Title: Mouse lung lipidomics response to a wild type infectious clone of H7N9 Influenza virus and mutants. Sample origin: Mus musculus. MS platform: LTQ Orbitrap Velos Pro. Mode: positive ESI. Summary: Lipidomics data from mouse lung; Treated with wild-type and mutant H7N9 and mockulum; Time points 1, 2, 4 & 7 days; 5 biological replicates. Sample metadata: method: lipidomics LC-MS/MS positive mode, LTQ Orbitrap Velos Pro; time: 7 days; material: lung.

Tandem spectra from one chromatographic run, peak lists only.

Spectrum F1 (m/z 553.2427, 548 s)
MZ <- c(289.2933, 377.8354, 415.2666, 433.3196, 455.2999, 461.4387, 464.5344, 465.4383, 471.4566, 490.3526, 493.3975, 494.0637, 495.1928, 499.2645, 508.3450, 509.0580, 509.9421, 517.1942, 524.3181, 535.3004, 536.2936, 544.4501)
y <- c(4, 4, 6, 4, 7, 10, 4, 4, 5, 5, 10, 4, 100, 4, 12, 5, 5, 4, 4, 47, 10, 5)

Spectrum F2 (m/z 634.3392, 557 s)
MZ <- c(141.1285, 506.3530, 520.2626, 532.3438, 536.4205, 553.3745, 563.3704, 565.3113, 566.3864, 571.5283, 576.3013, 589.4340, 615.8610, 616.6898, 617.4016, 618.4382)
y <- c(3, 5, 11, 4, 4, 4, 5, 100, 6, 5, 5, 6, 4, 10, 35, 4)

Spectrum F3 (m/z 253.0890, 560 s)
MZ <- c(111.1049, 123.0463, 137.1210, 151.1815, 168.9071, 174.9938, 193.1269, 195.0217, 197.0623, 207.0870, 211.0586, 217.0609, 225.1996, 235.1353)
y <- c(4, 5, 3, 4, 4, 5, 6, 23, 15, 12, 24, 21, 4, 100)

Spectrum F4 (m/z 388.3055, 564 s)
MZ <- c(85.1003, 145.0046, 163.0138, 209.1972, 227.2004, 241.2224, 265.0987, 267.2369, 297.2757, 307.2699, 311.2513, 314.3500, 325.1625, 328.1121, 329.3007, 330.2655, 332.2502, 343.2115, 343.9403, 356.2596, 370.2342, 371.2162)
y <- c(8, 17, 32, 9, 7, 5, 5, 6, 6, 6, 8, 8, 34, 9, 39, 5, 18, 100, 10, 5, 22, 26)

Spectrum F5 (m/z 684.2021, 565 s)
MZ <- c(149.0447, 167.0544, 221.0841, 223.0621, 225.0426, 239.0941, 266.9993, 281.0501, 285.0097, 295.1032, 299.0613, 341.0175, 355.0697, 359.0281, 400.9838, 418.9932, 429.0884, 475.0016, 489.0456)
y <- c(33, 5, 43, 5, 31, 15, 3, 15, 22, 4, 13, 74, 70, 100, 12, 6, 30, 7, 3)

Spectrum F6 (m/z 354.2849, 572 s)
MZ <- c(103.0585, 175.0677, 309.2060, 336.2735, 337.2213)
y <- c(100, 62, 7, 8, 35)

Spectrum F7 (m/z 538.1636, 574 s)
MZ <- c(149.0446, 150.0434, 151.0415, 167.0552, 221.0841, 223.0662, 239.0968, 281.0508, 282.0512, 283.0479, 299.0615, 300.0628, 301.0584, 328.9622, 343.0143, 344.9760, 346.9739, 359.0262, 361.0244, 415.0370, 416.0348, 417.0348)
y <- c(98, 14, 35, 21, 15, 12, 10, 75, 30, 89, 89, 44, 100, 9, 13, 12, 46, 10, 22, 11, 10, 75)

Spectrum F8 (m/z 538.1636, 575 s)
MZ <- c(281.0222, 282.0529, 283.0549, 493.1524, 505.1341, 520.3238, 521.1624)
y <- c(11, 3, 14, 5, 39, 11, 100)

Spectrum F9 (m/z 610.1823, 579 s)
MZ <- c(149.0448, 221.0840, 239.0945, 266.9991, 281.0510, 285.0094, 299.0614, 344.9764, 355.0694, 400.9843, 415.0363, 418.9951, 425.3252)
y <- c(16, 30, 13, 4, 16, 28, 18, 5, 100, 12, 8, 5, 3)

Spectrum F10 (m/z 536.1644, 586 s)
MZ <- c(147.0655, 149.0448, 167.0553, 221.0840, 223.0634, 225.0434, 239.0947, 281.0511, 299.0617, 326.9654, 341.0175, 344.9762, 359.0284, 415.0365)
y <- c(5, 60, 12, 11, 12, 4, 6, 83, 100, 8, 12, 22, 16, 49)

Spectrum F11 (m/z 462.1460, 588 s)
MZ <- c(399.3111, 416.9532, 444.4131, 445.1831)
y <- c(7, 12, 15, 100)

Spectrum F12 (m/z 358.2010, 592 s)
MZ <- c(90.9250, 149.0229, 152.0632, 158.0571, 176.0266, 197.1894, 299.2212)
y <- c(9, 14, 8, 9, 11, 22, 100)
